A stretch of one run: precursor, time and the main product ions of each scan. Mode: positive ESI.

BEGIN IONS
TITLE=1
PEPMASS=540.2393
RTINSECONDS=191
163.0765 999
287.1231 873
331.1552 859
222.1223 592
538.2721 592
393.7721 533
178.0953 518
86.0919 488
345.1696 474
171.0862 466
108.0462 459
151.0800 459
250.9215 459
332.1517 459
255.0968 444
164.0713 437
221.1135 429
237.0457 429
181.0624 414
211.1101 414
373.1917 407
211.0754 400
228.1385 400
157.0686 392
343.1098 392
179.1170 385
263.0692 385
192.0742 377
END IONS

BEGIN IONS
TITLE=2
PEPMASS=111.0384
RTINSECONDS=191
74.9734 999
92.9485 641
END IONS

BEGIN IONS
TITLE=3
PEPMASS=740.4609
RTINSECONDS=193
740.4549 999
133.0822 417
131.0717 327
371.2204 315
328.1369 285
195.1252 267
89.0592 259
497.2829 255
723.4327 248
177.1086 244
553.2073 237
266.0992 229
309.1187 225
442.1656 225
330.1090 203
337.0409 203
339.1866 203
368.1868 199
363.1498 195
551.1600 195
361.1963 192
395.1896 192
738.0347 192
134.0932 188
495.1130 188
293.1647 184
419.2328 184
443.1987 184
END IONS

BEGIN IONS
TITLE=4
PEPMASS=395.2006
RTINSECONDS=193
337.1760 999
293.1272 831
145.0521 638
379.4081 579
302.2023 571
375.1768 545
393.1905 545
337.2161 537
183.0736 529
165.0889 512
227.9103 512
294.1526 512
378.1855 512
211.0879 495
279.1342 478
393.1672 462
155.0694 428
147.0462 420
155.1090 420
206.1227 411
109.0964 403
121.0999 403
149.0951 403
231.1178 403
359.1815 403
277.1003 386
123.0416 378
307.2028 369
END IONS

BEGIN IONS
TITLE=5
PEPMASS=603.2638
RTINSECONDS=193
415.1634 999
263.0763 551
416.1657 333
245.0713 298
227.0578 251
149.0175 126
228.0561 123
415.2511 123
169.0847 121
181.0431 121
571.9592 121
283.0889 117
168.0678 113
497.3228 110
215.0888 108
264.0740 106
433.2154 106
119.0913 104
168.1554 104
423.2089 102
212.0962 101
535.2278 99
433.1663 95
136.0641 93
265.1175 93
419.1799 93
246.0642 91
281.0774 91
END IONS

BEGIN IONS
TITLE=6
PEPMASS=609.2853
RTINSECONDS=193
233.0721 999
421.1749 413
421.1902 398
234.0811 358
191.0891 310
235.0837 284
265.1337 258
177.1271 229
250.1443 229
560.2056 225
308.1443 217
420.9196 217
422.1865 217
173.0525 214
607.3055 214
395.1185 206
314.0807 203
190.0572 199
307.1413 199
384.1548 199
233.1138 195
353.1973 192
227.0528 184
253.0769 184
297.0579 184
235.9604 177
367.2133 177
368.2083 177
END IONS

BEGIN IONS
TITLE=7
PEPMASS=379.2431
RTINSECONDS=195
362.2099 999
133.0870 878
299.1382 704
217.1081 515
111.0508 500
199.1250 500
143.0742 431
289.0202 431
151.0900 416
249.1551 409
370.7498 409
142.0938 394
196.1207 394
213.1690 394
245.1422 394
377.2546 394
89.0555 386
281.1525 386
226.0566 371
346.1606 371
314.1585 363
319.1357 348
362.7057 348
249.0296 341
363.2169 341
173.1573 333
115.0776 325
365.1594 325
END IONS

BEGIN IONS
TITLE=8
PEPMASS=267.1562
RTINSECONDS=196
209.1103 999
249.1355 590
249.1803 581
139.0722 572
165.0841 554
131.0834 536
249.1020 518
216.0874 508
191.1094 490
107.0445 472
231.1878 472
123.0782 445
204.1414 418
251.1580 418
233.1506 409
210.1209 390
145.0931 363
251.2055 336
181.0247 300
END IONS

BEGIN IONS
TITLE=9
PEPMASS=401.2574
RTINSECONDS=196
384.2354 999
392.7393 863
199.1239 848
89.0591 802
177.1052 764
397.2283 726
133.0843 689
177.1274 628
265.1597 575
384.7363 522
146.0934 492
211.1452 492
362.2291 484
393.2477 477
395.2418 477
349.2450 462
221.1310 439
355.2333 439
383.8906 439
135.0968 424
309.1848 424
232.1288 409
384.1244 409
117.0932 401
159.0735 401
303.0536 401
367.2140 401
125.1167 394
END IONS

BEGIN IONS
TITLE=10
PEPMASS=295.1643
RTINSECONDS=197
295.1652 999
277.1504 439
121.0418 408
147.0802 236
139.0441 233
135.0793 225
108.0857 217
121.1002 214
161.0655 210
233.0717 210
132.0662 195
227.0293 183
97.0701 172
278.1906 160
279.2194 156
290.0353 153
293.0903 130
293.2809 130
105.8917 107
278.1342 95
122.0427 65
243.7779 23
END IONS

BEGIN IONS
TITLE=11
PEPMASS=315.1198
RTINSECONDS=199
107.0477 999
133.0663 478
281.1678 372
191.0967 354
279.1320 328
125.0990 281
177.0912 273
170.0792 255
277.0315 248
211.1540 244
299.1936 244
237.0952 241
139.0723 237
99.0795 230
251.1426 211
105.0302 208
181.0890 200
149.0664 197
297.1564 193
304.0826 193
189.0723 186
197.0743 182
223.1105 182
208.0428 179
267.1581 179
259.0421 171
159.0861 168
245.1457 164
END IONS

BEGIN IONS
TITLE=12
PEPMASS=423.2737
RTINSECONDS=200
133.0850 999
406.2528 684
89.0568 468
414.7625 459
177.1122 423
221.1408 338
415.7531 329
416.8037 310
406.7531 301
417.7336 301
379.9712 288
182.1126 283
417.2380 270
180.0847 266
236.1109 266
186.1264 257
232.1171 257
415.2728 257
386.1068 252
393.2530 252
211.0473 248
309.0883 248
378.4459 248
216.0790 243
250.1326 243
384.2261 243
322.0233 239
233.1267 230
END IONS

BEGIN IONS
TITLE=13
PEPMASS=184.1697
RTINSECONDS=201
184.1667 999
159.9681 341
107.0898 307
116.9685 293
125.9855 288
165.0918 279
127.1126 250
97.9667 245
121.1002 245
131.9680 245
162.9938 226
105.0648 221
156.1386 211
140.1104 202
129.9071 130
144.0128 91
END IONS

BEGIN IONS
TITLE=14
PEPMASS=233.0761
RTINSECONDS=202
233.0774 999
113.8651 237
217.1053 193
101.0547 123
173.0751 114
187.0980 111
162.0785 92
171.1435 92
214.0958 92
164.9128 87
155.0698 62
146.0451 59
191.0947 58
215.1792 56
230.9064 36
END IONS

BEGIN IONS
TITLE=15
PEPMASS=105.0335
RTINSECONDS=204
105.0315 999
95.0533 236
END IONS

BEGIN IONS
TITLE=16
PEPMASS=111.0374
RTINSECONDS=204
88.0220 999
109.0342 754
79.0184 744
99.0167 703
102.0323 591
92.0576 459
END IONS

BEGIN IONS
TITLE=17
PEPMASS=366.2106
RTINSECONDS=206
324.1201 999
167.9985 927
111.0823 913
348.0831 899
217.0997 871
174.0847 856
179.0641 856
173.0763 785
351.1982 771
115.0670 756
214.1077 756
364.1878 728
241.1127 700
305.1822 685
351.1721 685
264.0411 671
265.1374 671
307.1971 671
117.0910 656
161.1436 642
192.0745 628
97.9987 614
301.1428 614
261.1451 600
163.1104 585
181.0514 585
207.0974 585
341.1158 585
END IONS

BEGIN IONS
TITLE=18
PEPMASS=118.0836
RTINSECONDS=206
118.0848 999
105.7116 115
109.5247 106
91.0552 83
END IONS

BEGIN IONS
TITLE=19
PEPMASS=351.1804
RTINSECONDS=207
349.1890 999
121.1241 687
331.1439 642
165.0738 624
106.0778 589
249.0673 589
181.0486 571
101.0628 535
162.9809 535
221.1192 526
293.0663 517
336.0857 508
132.0775 491
335.2262 482
120.0130 473
162.1014 473
278.0743 455
183.1063 446
291.0382 446
317.1714 446
217.1113 437
333.1723 437
332.2047 428
334.2950 419
207.1402 410
327.1837 410
140.0608 393
151.0777 393
END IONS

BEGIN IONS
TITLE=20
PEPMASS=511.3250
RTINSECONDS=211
502.8442 999
502.8005 724
503.3254 659
295.6963 558
141.0862 507
503.2928 507
225.1014 492
124.0812 478
169.0928 456
199.1140 456
290.0285 456
391.2208 456
494.8441 456
504.3307 456
89.0578 449
153.0907 427
469.7556 427
494.3224 427
221.1433 420
107.0671 413
251.0763 413
404.2003 413
177.1145 405
135.0690 398
364.2144 398
450.2796 391
90.9832 384
239.1505 376
END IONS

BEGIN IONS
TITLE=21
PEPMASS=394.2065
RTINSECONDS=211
231.1195 999
203.0926 786
265.1407 445
155.0969 439
212.1430 432
235.0517 414
359.1715 414
359.2350 414
155.0771 384
98.0991 366
129.0599 360
145.0524 360
103.0733 341
331.1984 341
328.8618 335
213.1402 323
293.1244 323
379.3275 323
213.1091 317
175.0958 311
225.1133 305
349.2339 299
378.1823 292
392.2244 292
377.1972 286
185.0736 280
214.1194 280
260.1566 280
END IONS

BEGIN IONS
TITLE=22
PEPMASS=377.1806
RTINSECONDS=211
231.1259 999
359.1766 740
213.0982 539
232.1167 503
290.8959 439
342.2477 439
109.0966 424
157.0864 417
129.0519 402
377.1798 402
214.1223 395
375.1960 388
111.0740 381
341.1893 381
111.0468 374
137.0656 374
143.0981 374
327.1875 374
233.0778 367
337.1437 367
193.0843 359
100.0462 352
185.0726 352
213.1147 352
311.1814 352
334.1826 352
241.0943 345
336.2063 338
END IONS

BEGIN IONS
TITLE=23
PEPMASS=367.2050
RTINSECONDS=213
208.7858 999
367.2097 759
358.6660 743
251.1234 639
365.2811 541
245.1205 466
365.1766 443
168.0757 421
208.0999 413
349.2003 413
164.0333 398
173.1285 398
175.1117 398
97.0602 390
233.1185 390
330.1787 390
353.2538 390
365.1443 390
229.1398 368
163.0825 360
239.1011 360
351.1645 360
217.1172 353
247.1072 330
261.1064 330
247.0853 323
354.0276 323
265.1373 308
END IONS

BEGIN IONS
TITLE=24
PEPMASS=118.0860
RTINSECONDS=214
118.0857 999
99.0405 161
END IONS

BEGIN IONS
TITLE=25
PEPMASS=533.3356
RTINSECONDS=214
133.0859 999
237.0796 926
379.0369 687
504.7813 660
526.3248 596
329.1968 568
392.2356 532
116.0692 522
516.8246 522
222.1195 513
89.0574 477
210.0775 477
328.1625 467
525.2992 458
461.2755 449
517.3151 449
463.7766 431
333.7755 412
530.3099 412
397.2055 403
501.6953 403
474.2426 385
274.1763 376
350.2635 376
505.2683 376
283.0926 367
469.2513 367
518.2877 367
END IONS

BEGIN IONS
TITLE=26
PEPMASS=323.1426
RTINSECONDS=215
323.1448 999
193.0813 145
201.1415 145
244.2063 131
321.1740 131
180.7839 129
199.1054 129
99.0563 116
303.1745 116
138.1476 113
237.1041 109
319.1464 109
321.2186 104
280.9692 102
253.1847 100
152.9725 95
266.1222 95
249.1363 93
172.0082 88
157.0788 86
287.1540 86
137.0981 84
279.9205 79
190.1259 77
158.9781 70
190.0793 66
263.8052 34
END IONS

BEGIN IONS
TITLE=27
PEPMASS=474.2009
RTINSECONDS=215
474.2029 999
472.2899 419
439.1488 328
139.0510 319
334.2587 309
99.0444 304
351.2389 300
238.1767 295
281.1192 295
281.1459 281
283.1193 271
421.8219 266
301.9573 257
175.1301 247
285.1131 243
145.0901 238
154.1229 238
249.1143 238
181.0861 233
305.1334 228
355.8928 228
349.7539 214
384.0929 214
415.2577 214
296.2330 209
245.1516 205
167.1054 195
418.2487 195
END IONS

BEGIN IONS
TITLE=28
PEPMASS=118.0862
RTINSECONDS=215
118.0862 999
93.5957 177
END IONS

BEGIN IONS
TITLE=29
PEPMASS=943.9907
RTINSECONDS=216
944.0035 999
692.2164 365
727.7303 348
481.2296 342
375.1032 314
798.9544 314
391.1536 308
457.1432 308
845.5053 308
478.0339 297
267.1447 291
322.2294 291
881.3705 291
272.0900 280
321.0564 280
368.9758 274
633.1886 274
354.1061 268
431.1866 268
886.6961 268
373.1230 263
441.2218 263
551.2784 263
417.1192 257
942.2866 257
367.1946 251
892.0378 245
219.0283 240
END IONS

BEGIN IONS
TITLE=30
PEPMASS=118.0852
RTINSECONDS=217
118.0839 999
116.9146 429
117.0695 323
116.9641 300
END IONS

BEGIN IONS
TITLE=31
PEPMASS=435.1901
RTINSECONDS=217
435.1909 999
417.1755 501
133.0626 483
121.0364 443
249.1081 324
401.1921 263
333.2455 235
139.0506 199
108.0546 195
122.0456 192
283.0692 192
212.1139 189
433.2448 186
107.0533 183
173.0841 183
149.0686 180
237.0735 177
241.0880 177
329.2222 177
122.0778 171
414.7678 171
140.0467 168
397.4737 165
418.1949 162
177.1220 159
397.2161 159
263.1309 156
339.2054 156
END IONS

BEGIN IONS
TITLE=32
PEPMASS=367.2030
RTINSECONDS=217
365.2002 999
367.2029 894
194.1159 638
351.1645 628
246.2953 619
310.2141 619
143.0980 580
352.2158 580
141.0696 571
151.0411 561
337.0267 561
267.1545 542
347.1637 533
350.0738 504
137.0527 485
155.1066 466
173.0972 447
349.2147 447
205.1138 390
235.0820 380
349.2523 371
101.0248 361
232.1377 352
212.9630 342
307.1649 342
234.9814 314
309.2169 304
192.1102 295
END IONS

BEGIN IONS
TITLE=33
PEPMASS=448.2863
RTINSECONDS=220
259.1728 999
137.0538 971
147.0414 929
319.0149 929
233.1503 916
109.0591 902
307.1333 888
333.2198 888
425.2009 860
197.1382 832
343.3072 777
389.1699 763
122.0799 749
349.1814 749
111.0445 735
270.2403 735
207.1429 721
360.8980 707
189.1075 680
376.2320 680
332.2045 666
405.0155 666
287.1710 638
264.0376 611
269.2053 611
395.2601 611
250.0564 597
151.0777 583
END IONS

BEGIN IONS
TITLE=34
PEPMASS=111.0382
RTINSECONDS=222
97.0111 999
99.0107 960
100.0320 663
79.0165 653
87.0036 624
105.0095 307
END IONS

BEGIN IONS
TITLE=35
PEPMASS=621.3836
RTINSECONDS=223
618.2479 999
208.1282 551
614.3458 496
612.8537 462
550.4611 455
146.0882 448
177.1111 448
204.1380 427
201.0481 420
478.7637 400
481.0588 400
507.2938 386
180.0786 372
226.0712 372
133.0914 365
619.2626 358
445.2096 338
293.1985 324
309.1220 303
535.0987 296
341.1224 289
371.0325 289
545.6303 289
122.0534 282
205.0593 282
221.1396 282
371.1934 282
243.1601 276
END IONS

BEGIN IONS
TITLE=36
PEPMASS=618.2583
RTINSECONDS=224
173.0762 999
167.0926 926
303.0880 926
394.7357 912
421.2505 897
618.2495 897
197.1355 868
248.1113 868
309.1225 868
378.1936 839
290.1095 825
501.2723 811
531.2849 811
606.1064 811
127.0430 767
240.1720 767
615.2488 767
172.0447 752
424.0992 738
592.1993 738
234.0802 723
426.0296 723
541.1870 723
238.0755 709
244.9213 709
149.0176 695
300.9736 695
387.2513 695
END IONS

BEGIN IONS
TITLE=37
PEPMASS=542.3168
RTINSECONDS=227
155.0679 999
262.1387 692
217.1087 566
261.1359 439
494.1367 439
539.3206 423
525.3268 381
439.2533 365
493.3063 365
538.4945 333
305.1590 328
200.0970 323
343.1419 317
283.1496 312
527.2332 307
100.0820 301
287.1545 296
133.0825 291
380.2263 285
411.2168 285
429.1706 285
241.1467 280
327.1407 280
369.1288 280
175.0618 275
214.9783 275
221.1223 270
285.1838 270
END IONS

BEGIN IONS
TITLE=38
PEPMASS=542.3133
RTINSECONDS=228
542.3098 999
217.1063 551
261.1436 497
155.0706 394
217.1278 374
199.1223 364
166.0894 344
177.0956 344
89.0586 335
173.0784 325
279.1728 320
365.0190 310
151.1022 305
76.9836 290
168.1118 290
326.2387 285
335.1826 285
229.1157 276
318.2132 276
305.1665 271
312.1815 271
367.2596 271
133.0802 266
216.1341 266
223.2083 266
379.2112 266
525.2629 266
337.1107 251
END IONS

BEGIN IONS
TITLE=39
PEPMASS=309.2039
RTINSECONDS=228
290.2093 999
219.1519 987
255.1562 794
108.0898 770
147.1122 770
179.1625 770
275.0857 758
217.1396 734
262.2045 734
209.1566 722
290.1164 710
218.1437 698
153.1226 686
288.0714 686
273.1708 614
247.1197 602
262.2288 602
209.0761 590
103.0732 578
275.2077 578
307.1504 566
113.0585 541
135.1191 529
178.1262 529
291.1263 518
117.0910 505
290.2160 505
291.2063 505
END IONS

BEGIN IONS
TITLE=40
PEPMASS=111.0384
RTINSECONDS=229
87.0038 999
99.0148 804
74.9701 655
96.0075 643
89.0124 597
END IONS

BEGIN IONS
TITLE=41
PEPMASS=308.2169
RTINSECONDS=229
290.2123 999
308.2201 967
262.2134 402
291.2088 374
273.1683 350
255.1499 279
93.0733 251
192.1379 235
187.1427 231
179.1230 227
238.0725 219
291.1647 211
77.0621 203
263.9249 199
231.1635 187
217.1378 183
89.0030 179
173.1469 171
290.1436 167
247.1759 163
290.1097 163
292.1721 163
233.1233 159
87.0799 155
232.1742 155
263.2213 151
284.9891 151
204.1640 143
END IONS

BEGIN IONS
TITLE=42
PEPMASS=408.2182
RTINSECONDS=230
245.1307 999
373.1876 566
189.1091 350
397.7157 350
227.1183 330
348.2129 319
308.2042 309
99.0485 299
134.1741 293
97.0583 283
231.1363 283
112.0462 278
203.0934 278
373.2538 278
111.0425 273
219.1344 273
289.1725 273
391.1420 273
207.1318 268
136.0690 258
245.9835 258
301.0359 258
349.1707 258
241.1220 252
181.1236 242
251.1327 242
208.1086 237
158.9080 232
END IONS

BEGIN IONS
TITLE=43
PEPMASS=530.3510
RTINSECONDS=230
530.3486 999
103.0744 336
166.0947 141
199.1057 131
340.1561 131
527.3066 129
320.1563 123
528.2037 122
285.3519 118
490.2295 118
227.1702 116
258.2619 116
395.1827 116
173.1235 114
304.0894 114
87.0454 112
380.2227 112
513.3198 112
129.0881 110
140.0775 110
481.2303 108
271.1599 106
379.2077 104
435.2172 104
133.0884 102
447.1341 102
365.1979 98
497.2929 98
END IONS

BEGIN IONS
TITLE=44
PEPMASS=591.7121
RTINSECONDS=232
161.0656 999
412.9928 906
230.1613 892
207.1319 826
383.1512 826
582.0269 826
574.8502 812
247.1793 785
580.3494 785
589.3928 785
99.0842 772
147.1261 759
283.1632 746
467.1914 746
303.1196 732
133.0849 719
163.1131 693
258.1534 693
259.1637 693
449.1963 693
465.1612 693
559.2428 693
577.2407 693
589.3031 693
155.1119 679
207.0861 679
544.9774 679
378.2135 666
END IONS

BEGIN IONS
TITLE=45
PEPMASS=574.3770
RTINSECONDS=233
574.3754 999
173.1128 268
103.0747 245
521.3651 187
325.2087 152
572.2068 146
111.0801 138
206.2569 138
227.1458 136
229.1155 136
491.7175 136
535.3771 136
129.0871 134
147.1006 132
525.2123 132
525.0894 122
85.0658 119
167.0668 119
191.1277 119
507.2496 117
355.2254 113
373.0998 111
505.2636 111
551.5443 107
125.1010 105
252.0976 105
331.1690 105
395.1859 105
END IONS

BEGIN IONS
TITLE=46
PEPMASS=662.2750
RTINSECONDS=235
209.0818 999
177.0513 509
153.0953 476
275.0820 457
235.0878 450
543.2464 430
366.1740 410
186.1176 397
191.0695 397
185.0073 390
178.1021 377
190.0216 364
210.0813 351
281.0756 344
91.0532 337
609.0900 337
308.1792 331
517.2422 324
566.8787 324
577.2202 324
660.1672 324
163.0416 318
256.0775 318
269.0323 318
317.0294 318
630.2749 318
339.2233 311
499.2310 311
END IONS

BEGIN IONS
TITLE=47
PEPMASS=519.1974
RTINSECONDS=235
173.0891 999
129.9090 985
245.1327 907
155.0966 815
151.8115 775
247.1412 775
395.1343 723
185.0100 710
172.1253 683
137.0910 670
467.2633 670
311.1949 644
473.9695 631
107.0813 618
117.0586 618
163.0772 618
177.1059 604
401.2155 591
429.0299 591
155.0669 578
237.1375 578
316.1062 578
463.2925 578
463.9474 565
469.1345 565
517.2437 565
277.1764 552
466.2583 552
END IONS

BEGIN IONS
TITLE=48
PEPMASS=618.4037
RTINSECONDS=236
618.4069 999
103.0763 537
177.1167 473
474.1146 410
131.0650 393
175.1195 370
608.7570 370
334.2004 335
351.0414 329
352.1597 329
428.2647 323
129.0856 318
173.1180 318
193.1283 318
129.0945 312
386.1722 312
583.2495 312
217.0937 306
395.2651 306
297.1404 300
441.2718 300
561.5762 294
216.1223 289
377.3126 289
591.4544 283
336.1950 277
191.0591 266
161.0552 260
END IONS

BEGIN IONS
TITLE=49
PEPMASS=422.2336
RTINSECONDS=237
387.2008 999
125.0935 509
217.1119 495
217.0322 490
231.1225 455
99.0860 425
394.2105 410
388.2010 400
110.0705 386
246.1361 341
227.1380 336
175.0748 311
217.1523 297
105.0647 292
361.2041 292
189.1130 287
140.0678 282
199.1053 282
240.1165 282
245.1272 277
199.0857 272
250.1382 267
322.1401 262
396.3013 262
218.1054 257
383.1038 257
414.1201 257
133.0801 252
END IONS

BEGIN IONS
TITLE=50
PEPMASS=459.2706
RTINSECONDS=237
154.1241 999
416.2580 917
457.2414 770
328.0652 678
239.1441 578
303.1710 568
290.1806 541
227.1279 532
165.0482 522
196.1374 522
398.2389 522
384.0694 513
319.1855 495
191.1250 477
223.0805 477
426.1937 477
124.8277 467
133.0571 467
299.1622 467
351.1308 467
111.0383 449
389.1862 449
146.9644 440
247.1571 440
155.1265 431
194.1241 431
238.1889 431
342.8029 431
END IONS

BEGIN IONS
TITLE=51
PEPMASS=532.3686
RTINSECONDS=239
532.3696 999
238.1246 528
306.1727 512
498.4856 495
345.2107 487
123.0814 479
141.0885 462
267.1642 454
183.1330 446
247.0728 438
515.3051 438
140.0632 429
190.0903 429
249.0830 405
366.1327 405
465.2378 405
515.3502 405
530.3506 405
451.2796 396
131.1106 380
473.2555 380
480.2795 380
180.0710 371
305.1578 363
114.1008 355
161.0553 355
182.1283 347
283.0793 347
END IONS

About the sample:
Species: Homo sapiens
Mass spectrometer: maXis
Clinical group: healthy
Method: C18 positive ESI, maXis Q-TOF
Material: skin swab, Arm
Treatment: personal products before study
Time: week 0.5
Title: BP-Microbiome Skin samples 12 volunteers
